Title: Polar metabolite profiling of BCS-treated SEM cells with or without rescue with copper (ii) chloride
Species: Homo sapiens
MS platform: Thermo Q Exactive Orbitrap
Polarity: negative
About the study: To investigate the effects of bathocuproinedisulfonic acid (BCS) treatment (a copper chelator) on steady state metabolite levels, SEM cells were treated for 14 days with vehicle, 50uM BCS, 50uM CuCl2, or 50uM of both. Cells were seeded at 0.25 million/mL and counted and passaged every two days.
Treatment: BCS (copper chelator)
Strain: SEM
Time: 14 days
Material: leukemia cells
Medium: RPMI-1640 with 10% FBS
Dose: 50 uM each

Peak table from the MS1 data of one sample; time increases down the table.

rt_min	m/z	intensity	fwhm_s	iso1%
2.65	163.062	1.1e5	11	-
2.65	471.992	1.0e5	15	15
2.65	167.005	1.0e5	21	-
2.68	74.991	1.9e5	39	-
2.68	221.946	1.6e5	9	-
2.70	154.999	1.2e6	23	-
2.70	225.041	4.8e5	20	12
2.70	182.010	1.8e5	64	-
2.70	310.003	1.2e5	14	-
2.70	160.040	1.1e5	12	-
2.73	388.025	1.4e5	22	-
2.73	153.019	1.1e5	17	-
2.75	241.035	6.5e5	21	-
2.75	83.014	1.3e6	11	-
2.75	261.041	2.7e5	14	15
2.75	217.036	2.5e5	17	-
2.75	297.062	2.3e5	24	-
2.75	257.067	9.7e4	20	-
2.78	126.012	1.9e6	14	7
2.78	549.969	3.1e5	18	-
2.78	413.942	2.8e5	17	-
2.78	109.029	2.4e5	12	-
2.78	150.002	2.1e5	78	-
2.78	389.986	1.8e5	17	-
2.78	126.905	1.6e5	21	-
2.78	233.972	1.5e5	8	-
2.78	276.932	1.4e5	46	-
2.78	247.046	1.4e5	16	-
2.78	211.098	1.1e5	9	-
2.78	550.953	9.8e4	25	-
2.80	101.061	9.7e5	36	-
2.80	364.061	6.0e5	31	19
2.80	186.023	4.5e5	17	-
2.80	194.046	2.4e5	23	-
2.80	306.968	1.6e5	16	-
2.80	321.073	1.6e5	33	-
2.80	148.041	1.2e5	17	-
2.80	284.024	1.1e5	15	-
2.80	141.056	1.0e5	30	-
2.83	549.950	4.1e5	20	-
